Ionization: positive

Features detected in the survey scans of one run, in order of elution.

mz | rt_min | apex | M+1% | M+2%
207.062 | 3.74 | 1.1e1 | - | -
403.729 | 3.74 | 5.7e0 | - | -
118.962 | 3.76 | 1.3e1 | - | -
128.033 | 3.76 | 9.1e0 | - | -
384.829 | 3.78 | 1.4e1 | - | -
153.955 | 3.78 | 1.4e1 | - | -
159.962 | 3.78 | 1.1e1 | - | -
183.962 | 3.78 | 7.1e0 | - | -
100.961 | 3.79 | 2.5e1 | - | -
135.970 | 3.79 | 2.0e1 | - | -
383.838 | 3.79 | 1.6e1 | - | -
155.006 | 3.79 | 1.1e1 | - | -
144.961 | 3.81 | 1.3e1 | - | -
153.125 | 3.81 | 8.1e0 | - | -
155.001 | 3.84 | 1.6e1 | - | -
381.834 | 3.84 | 1.0e1 | - | -
211.428 | 3.84 | 8.1e0 | - | -
490.270 | 3.86 | 2.5e1 | - | -
112.957 | 3.86 | 1.9e1 | - | -
149.930 | 3.86 | 1.2e1 | - | -
146.957 | 3.86 | 1.2e1 | - | -
440.770 | 3.86 | 6.5e0 | - | -
281.054 | 3.88 | 2.3e1 | - | -
100.956 | 3.88 | 2.3e1 | - | -
153.125 | 3.88 | 8.1e0 | - | -
127.968 | 3.88 | 7.1e0 | - | -
165.989 | 3.88 | 5.1e0 | - | -
116.966 | 3.89 | 1.3e1 | - | -
223.990 | 3.91 | 1.0e1 | - | -
341.819 | 3.91 | 7.1e0 | - | -
187.926 | 3.93 | 2.3e1 | - | -
156.994 | 3.95 | 1.1e1 | - | -
100.323 | 3.95 | 1.1e1 | - | -
153.128 | 3.96 | 1.0e1 | - | -
384.838 | 3.98 | 1.4e1 | - | -
158.000 | 4.01 | 1.8e1 | - | -
126.967 | 4.01 | 1.7e1 | - | -
281.045 | 4.01 | 1.6e1 | - | -
208.943 | 4.01 | 8.1e0 | - | -
491.110 | 4.03 | 1.4e1 | - | -
181.927 | 4.03 | 1.1e1 | - | -
381.836 | 4.03 | 8.4e0 | - | -
201.003 | 4.03 | 8.1e0 | - | -
297.077 | 4.05 | 1.7e1 | - | -
124.960 | 4.05 | 1.4e1 | - | -
300.868 | 4.06 | 1.6e1 | - | -
110.974 | 4.06 | 1.4e1 | - | -
397.050 | 4.06 | 1.1e1 | - | -
159.960 | 4.06 | 8.7e0 | - | -
133.929 | 4.06 | 7.4e0 | - | -
185.927 | 4.08 | 1.1e1 | - | -
142.959 | 4.08 | 9.7e0 | - | -
436.753 | 4.08 | 5.1e0 | - | -
112.016 | 4.10 | 2.5e1 | - | -
135.969 | 4.10 | 2.2e1 | - | -
155.967 | 4.10 | 1.3e1 | - | -
102.505 | 4.12 | 1.5e1 | - | -
195.995 | 4.12 | 4.1e0 | - | -
153.957 | 4.13 | 1.5e1 | - | -
126.967 | 4.15 | 1.7e1 | - | -
112.954 | 4.15 | 1.6e1 | - | -
380.835 | 4.15 | 1.4e1 | - | -
147.951 | 4.15 | 1.3e1 | - | -
103.966 | 4.15 | 8.1e0 | - | -
110.979 | 4.17 | 1.0e1 | - | -
116.948 | 4.17 | 9.7e0 | - | -
119.958 | 4.20 | 1.8e1 | - | -
154.999 | 4.20 | 1.8e1 | - | -
343.889 | 4.20 | 1.1e1 | - | -
146.958 | 4.22 | 7.1e0 | - | -
118.962 | 4.25 | 1.1e1 | - | -
145.048 | 4.27 | 2.0e1 | - | -
382.832 | 4.27 | 1.7e1 | - | -
187.924 | 4.27 | 1.6e1 | - | -
161.967 | 4.27 | 8.1e0 | - | -
127.038 | 4.29 | 2.2e1 | - | -
114.957 | 4.29 | 1.9e1 | - | -
158.002 | 4.30 | 1.9e1 | - | -
142.961 | 4.30 | 1.5e1 | - | -
211.427 | 4.30 | 1.2e1 | - | -
185.982 | 4.34 | 2.2e1 | - | -
223.064 | 4.35 | 1.6e1 | - | -
149.938 | 4.37 | 1.1e1 | - | -
102.007 | 4.37 | 9.1e0 | - | -
185.922 | 4.39 | 1.8e1 | - | -
391.278 | 4.39 | 1.4e1 | - | -
267.895 | 4.40 | 1.5e1 | - | -
380.836 | 4.40 | 1.3e1 | - | -
110.977 | 4.40 | 1.0e1 | - | -
117.932 | 4.42 | 2.1e1 | - | -
116.961 | 4.42 | 1.5e1 | - | -
313.900 | 4.42 | 1.4e1 | - | -
265.896 | 4.44 | 1.4e1 | - | -
337.819 | 4.44 | 6.1e0 | - | -
110.953 | 4.46 | 8.1e0 | - | -
109.513 | 4.46 | 6.1e0 | - | -
103.960 | 4.46 | 6.1e0 | - | -
108.515 | 4.47 | 1.7e1 | - | -
133.931 | 4.47 | 6.4e0 | - | -
142.989 | 4.49 | 2.4e1 | - | -
153.123 | 4.49 | 1.3e1 | - | -
255.859 | 4.49 | 1.1e1 | - | -
313.907 | 4.49 | 9.0e0 | - | -
297.077 | 4.51 | 2.0e1 | - | -
124.957 | 4.51 | 1.4e1 | - | -
128.028 | 4.51 | 6.1e0 | - | -
159.964 | 4.52 | 1.5e1 | - | -
119.955 | 4.52 | 1.4e1 | - | -
103.964 | 4.52 | 8.1e0 | - | -
379.837 | 4.52 | 7.1e0 | - | -
377.841 | 4.54 | 1.1e1 | - | -
126.967 | 4.56 | 1.7e1 | - | -
267.891 | 4.56 | 1.5e1 | - | -
378.843 | 4.56 | 6.1e0 | - | -
130.967 | 4.61 | 2.5e1 | - | -
118.963 | 4.61 | 1.3e1 | - | -
266.884 | 4.63 | 8.9e0 | - | -
112.013 | 4.64 | 1.7e1 | - | -
110.975 | 4.64 | 1.3e1 | - | -
146.957 | 4.64 | 1.0e1 | - | -
149.027 | 4.64 | 7.1e0 | - | -
473.195 | 4.66 | 5.1e0 | - | -
183.928 | 4.68 | 1.5e1 | - | -
145.927 | 4.69 | 2.1e1 | - | -
157.999 | 4.69 | 1.9e1 | - | -
252.855 | 4.71 | 6.1e0 | - | -
100.957 | 4.73 | 2.2e1 | - | -
385.831 | 4.73 | 1.1e1 | - | -
184.928 | 4.74 | 1.6e1 | - | -
124.961 | 4.74 | 1.4e1 | - | -
158.004 | 4.74 | 1.3e1 | - | -
161.967 | 4.74 | 1.0e1 | - | -
116.969 | 4.76 | 1.8e1 | - | -
295.885 | 4.76 | 9.1e0 | - | -
109.512 | 4.76 | 6.1e0 | - | -
126.965 | 4.78 | 1.6e1 | - | -
149.945 | 4.78 | 1.3e1 | - | -
155.968 | 4.78 | 1.2e1 | - | -
153.959 | 4.80 | 1.6e1 | - | -
108.904 | 4.80 | 6.1e0 | - | -
255.849 | 4.80 | 5.1e0 | - | -
185.983 | 4.81 | 1.6e1 | - | -
181.922 | 4.81 | 1.4e1 | - | -
189.925 | 4.81 | 1.3e1 | - | -
128.951 | 4.85 | 2.4e1 | - | -
178.991 | 4.85 | 2.3e1 | - | -
250.867 | 4.85 | 1.0e1 | - | -
356.120 | 4.88 | 2.0e1 | - | -
297.081 | 4.90 | 2.2e1 | - | -
235.971 | 4.91 | 2.1e1 | - | -
296.048 | 4.93 | 2.3e1 | - | -
189.977 | 4.95 | 2.1e1 | - | -
235.965 | 4.98 | 1.8e1 | - | -
390.000 | 5.00 | 2.5e1 | - | -
188.978 | 5.00 | 8.1e0 | - | -
177.057 | 5.05 | 1.7e1 | - | -
185.922 | 5.07 | 1.8e1 | - | -
149.929 | 5.07 | 1.5e1 | - | -
183.922 | 5.07 | 1.3e1 | - | -
171.147 | 5.08 | 8.1e0 | - | -
156.987 | 5.10 | 1.7e1 | - | -
116.967 | 5.10 | 1.7e1 | - | -
142.959 | 5.10 | 1.5e1 | - | -
149.988 | 5.10 | 7.1e0 | - | -
147.941 | 5.12 | 2.4e1 | - | -
281.055 | 5.12 | 1.2e1 | - | -
191.031 | 5.14 | 2.3e1 | - | -
119.961 | 5.14 | 2.0e1 | - | -
391.275 | 5.14 | 1.1e1 | - | -
231.047 | 5.14 | 1.1e1 | - | -
102.956 | 5.14 | 1.0e1 | - | -
165.979 | 5.14 | 6.1e0 | - | -
100.355 | 5.14 | 5.4e0 | - | -
100.958 | 5.15 | 2.4e1 | - | -
127.037 | 5.15 | 1.0e1 | - | -
293.872 | 5.15 | 1.0e1 | - | -
245.874 | 5.15 | 7.0e0 | - | -
124.958 | 5.17 | 1.7e1 | - | -
382.834 | 5.17 | 1.0e1 | - | -
109.970 | 5.19 | 1.8e1 | - | -
223.986 | 5.19 | 1.2e1 | - | -
211.430 | 5.19 | 1.1e1 | - | -
144.963 | 5.20 | 1.6e1 | - | -
118.962 | 5.20 | 1.2e1 | - | -
383.839 | 5.20 | 1.0e1 | - | -
106.909 | 5.20 | 6.1e0 | - | -
304.856 | 5.22 | 1.5e1 | - | -
161.969 | 5.22 | 1.0e1 | - | -
379.844 | 5.22 | 9.1e0 | - | -
260.879 | 5.24 | 1.3e1 | - | -
103.963 | 5.24 | 1.2e1 | - | -
159.959 | 5.24 | 1.1e1 | - | -
102.008 | 5.24 | 1.0e1 | - | -
201.002 | 5.24 | 4.1e0 | - | -
297.082 | 5.25 | 2.2e1 | - | -
147.936 | 5.25 | 1.8e1 | - | -
106.905 | 5.27 | 9.1e0 | - | -
128.037 | 5.27 | 9.1e0 | - | -
111.972 | 5.27 | 8.1e0 | - | -
111.516 | 5.29 | 1.7e1 | - | -
391.283 | 5.29 | 1.2e1 | - | -
127.968 | 5.29 | 8.8e0 | - | -
236.937 | 5.29 | 8.1e0 | - | -
174.954 | 5.31 | 6.1e0 | - | -
397.001 | 5.34 | 1.2e1 | - | -
221.085 | 5.34 | 1.1e1 | - | -
383.829 | 5.34 | 8.1e0 | - | -
267.890 | 5.36 | 1.9e1 | - | -
201.002 | 5.36 | 4.1e0 | - | -
119.960 | 5.37 | 2.4e1 | - | -
158.004 | 5.39 | 1.8e1 | - | -
145.926 | 5.39 | 1.7e1 | - | -
184.922 | 5.39 | 1.5e1 | - | -
252.860 | 5.39 | 9.1e0 | - | -
100.722 | 5.39 | 6.1e0 | - | -
155.004 | 5.42 | 1.5e1 | - | -
102.506 | 5.44 | 1.9e1 | - | -
250.860 | 5.46 | 1.3e1 | - | -
118.956 | 5.46 | 1.2e1 | - | -
256.844 | 5.46 | 8.1e0 | - | -
159.961 | 5.48 | 1.7e1 | - | -
174.959 | 5.48 | 9.1e0 | - | -
156.983 | 5.49 | 2.3e1 | - | -
243.884 | 5.49 | 1.3e1 | - | -
202.426 | 5.49 | 6.1e0 | - | -
179.989 | 5.49 | 6.1e0 | - | -
100.956 | 5.51 | 2.2e1 | - | -
126.967 | 5.51 | 1.8e1 | - | -
300.859 | 5.51 | 1.3e1 | - | -
110.978 | 5.51 | 1.2e1 | - | -
100.099 | 5.51 | 6.1e0 | - | -
153.127 | 5.53 | 1.1e1 | - | -
108.904 | 5.53 | 7.1e0 | - | -
147.939 | 5.54 | 2.5e1 | - | -
183.925 | 5.54 | 1.9e1 | - | -
102.007 | 5.54 | 8.8e0 | - | -
106.908 | 5.54 | 4.8e0 | - | -
108.515 | 5.56 | 1.7e1 | - | -
124.955 | 5.56 | 1.6e1 | - | -
111.517 | 5.56 | 1.5e1 | - | -
236.938 | 5.56 | 1.3e1 | - | -
102.508 | 5.58 | 1.3e1 | - | -
391.275 | 5.58 | 1.0e1 | - | -
384.829 | 5.59 | 1.3e1 | - | -
313.900 | 5.59 | 1.2e1 | - | -
116.970 | 5.61 | 2.0e1 | - | -
149.934 | 5.61 | 1.8e1 | - | -
258.887 | 5.61 | 1.6e1 | - | -
110.952 | 5.61 | 7.6e0 | - | -
124.960 | 5.63 | 1.6e1 | - | -
103.959 | 5.63 | 1.0e1 | - | -
211.425 | 5.65 | 7.1e0 | - | -
185.922 | 5.66 | 1.7e1 | - | -
302.851 | 5.66 | 1.5e1 | - | -
118.960 | 5.66 | 1.3e1 | - | -
155.974 | 5.66 | 9.1e0 | - | -
144.971 | 5.68 | 9.8e0 | - | -
174.951 | 5.68 | 9.1e0 | - | -
100.282 | 5.68 | 7.8e0 | - | -
291.888 | 5.71 | 1.5e1 | - | -
191.138 | 5.71 | 8.1e0 | - | -
221.081 | 5.73 | 7.1e0 | - | -
108.514 | 5.75 | 1.5e1 | - | -
250.856 | 5.75 | 1.1e1 | - | -
161.971 | 5.75 | 1.1e1 | - | -
384.834 | 5.75 | 1.0e1 | - | -
106.904 | 5.75 | 6.1e0 | - | -
185.985 | 5.76 | 2.1e1 | - | -
223.058 | 5.78 | 9.1e0 | - | -
171.151 | 5.78 | 8.1e0 | - | -
109.512 | 5.78 | 5.1e0 | - | -
119.960 | 5.80 | 2.1e1 | - | -
297.076 | 5.80 | 2.0e1 | - | -
183.921 | 5.80 | 1.0e1 | - | -
179.069 | 5.82 | 9.4e0 | - | -
188.977 | 5.82 | 7.1e0 | - | -
623.669 | 5.82 | 4.1e0 | - | -
116.967 | 5.83 | 2.0e1 | - | -
185.922 | 5.83 | 2.0e1 | - | -
236.165 | 5.83 | 1.2e1 | - | -
183.925 | 5.83 | 1.1e1 | - | -
181.925 | 5.85 | 1.7e1 | - | -
231.050 | 5.87 | 8.1e0 | - | -
179.990 | 5.87 | 6.1e0 | - | -
178.989 | 5.88 | 2.3e1 | - | -
158.001 | 5.90 | 2.2e1 | - | -
153.958 | 5.90 | 2.1e1 | - | -
149.929 | 5.90 | 1.4e1 | - | -
128.033 | 5.90 | 1.0e1 | - | -
298.857 | 5.92 | 1.3e1 | - | -
118.959 | 5.92 | 1.2e1 | - | -
195.912 | 5.92 | 1.2e1 | - | -
300.859 | 5.93 | 1.7e1 | - | -
189.926 | 5.95 | 1.5e1 | - | -
211.432 | 5.95 | 1.3e1 | - | -
211.424 | 5.97 | 1.0e1 | - | -
149.985 | 5.97 | 7.1e0 | - | -
295.876 | 6.00 | 1.5e1 | - | -
188.425 | 6.00 | 5.5e0 | - | -
109.970 | 6.02 | 2.0e1 | - | -
155.000 | 6.02 | 1.8e1 | - | -
155.968 | 6.02 | 1.2e1 | - | -
391.280 | 6.04 | 1.7e1 | - | -
159.963 | 6.04 | 1.5e1 | - | -
110.977 | 6.04 | 1.3e1 | - | -
153.961 | 6.04 | 1.3e1 | - | -
144.964 | 6.04 | 1.1e1 | - | -
631.286 | 6.04 | 6.1e0 | - | -
111.968 | 6.07 | 9.1e0 | - | -
272.872 | 6.09 | 1.4e1 | - | -
185.923 | 6.10 | 2.3e1 | - | -
126.968 | 6.10 | 1.7e1 | - | -
241.886 | 6.10 | 1.2e1 | - | -
183.924 | 6.10 | 1.1e1 | - | -
306.877 | 6.10 | 9.9e0 | - | -
109.511 | 6.12 | 7.1e0 | - | -
265.895 | 6.14 | 1.5e1 | - | -
155.003 | 6.14 | 1.2e1 | - | -
174.956 | 6.14 | 9.1e0 | - | -
223.991 | 6.16 | 8.1e0 | - | -
147.939 | 6.19 | 2.2e1 | - | -
281.044 | 6.19 | 1.5e1 | - | -
408.782 | 6.19 | 5.2e0 | - | -
108.515 | 6.21 | 1.7e1 | - | -
665.284 | 6.21 | 1.4e1 | - | -
111.519 | 6.21 | 1.2e1 | - | -
187.974 | 6.21 | 1.0e1 | - | -
243.886 | 6.22 | 2.1e1 | - | -
178.993 | 6.22 | 2.1e1 | - | -
112.955 | 6.24 | 2.1e1 | - | -
145.926 | 6.24 | 1.8e1 | - | -
313.898 | 6.26 | 2.0e1 | - | -
153.126 | 6.26 | 1.3e1 | - | -
146.959 | 6.29 | 9.1e0 | - | -
176.965 | 6.29 | 8.1e0 | - | -
155.005 | 6.31 | 1.9e1 | - | -
293.881 | 6.31 | 1.5e1 | - | -
299.074 | 6.31 | 1.1e1 | - | -
103.963 | 6.31 | 9.6e0 | - | -
329.806 | 6.31 | 9.1e0 | - | -
100.644 | 6.33 | 4.1e0 | - | -
158.004 | 6.36 | 1.6e1 | - | -
135.927 | 6.36 | 7.1e0 | - | -
109.971 | 6.38 | 1.6e1 | - | -
161.967 | 6.39 | 1.1e1 | - | -
121.958 | 6.39 | 6.1e0 | - | -
189.090 | 6.41 | 2.4e1 | - | -
391.280 | 6.41 | 1.3e1 | - | -
183.969 | 6.41 | 1.0e1 | - | -
126.965 | 6.43 | 1.7e1 | - | -
252.855 | 6.43 | 1.2e1 | - | -
111.519 | 6.43 | 7.1e0 | - | -
186.922 | 6.45 | 1.7e1 | - | -
274.863 | 6.45 | 6.4e0 | - | -
102.010 | 6.46 | 1.0e1 | - | -
181.922 | 6.48 | 2.2e1 | - | -
189.926 | 6.48 | 2.1e1 | - | -
446.764 | 6.48 | 8.1e0 | - | -
102.970 | 6.48 | 5.1e0 | - | -
245.884 | 6.50 | 1.2e1 | - | -
257.849 | 6.50 | 1.0e1 | - | -
223.984 | 6.51 | 1.1e1 | - | -
128.028 | 6.51 | 1.1e1 | - | -
267.894 | 6.53 | 1.5e1 | - | -
300.859 | 6.55 | 1.8e1 | - | -
109.513 | 6.55 | 7.1e0 | - | -
158.000 | 6.56 | 2.1e1 | - | -
181.928 | 6.56 | 2.0e1 | - | -
159.964 | 6.56 | 2.0e1 | - | -
171.968 | 6.56 | 6.1e0 | - | -
298.853 | 6.58 | 1.7e1 | - | -
241.882 | 6.58 | 1.5e1 | - | -
183.926 | 6.62 | 1.5e1 | - | -
304.858 | 6.62 | 1.4e1 | - | -
281.049 | 6.62 | 1.3e1 | - | -
286.892 | 6.62 | 9.0e0 | - | -
159.959 | 6.63 | 1.7e1 | - | -
161.972 | 6.63 | 8.1e0 | - | -
171.145 | 6.63 | 7.2e0 | - | -
102.008 | 6.65 | 1.0e1 | - | -
327.813 | 6.65 | 7.8e0 | - | -
124.959 | 6.67 | 2.0e1 | - | -
110.975 | 6.67 | 1.1e1 | - | -
297.080 | 6.68 | 2.2e1 | - | -
153.126 | 6.68 | 1.4e1 | - | -
543.209 | 6.68 | 1.0e1 | - | -
113.015 | 6.68 | 6.1e0 | - | -
101.406 | 6.68 | 5.8e0 | - | -
306.871 | 6.70 | 1.7e1 | - | -
118.964 | 6.70 | 1.1e1 | - | -
116.971 | 6.70 | 1.1e1 | - | -
100.166 | 6.70 | 8.1e0 | - | -
128.032 | 6.70 | 8.1e0 | - | -
250.865 | 6.72 | 1.6e1 | - | -
195.916 | 6.72 | 8.9e0 | - | -
223.987 | 6.75 | 1.0e1 | - | -
103.960 | 6.77 | 1.3e1 | - | -
295.885 | 6.79 | 1.0e1 | - | -
241.198 | 6.79 | 6.1e0 | - | -
178.990 | 6.80 | 2.4e1 | - | -
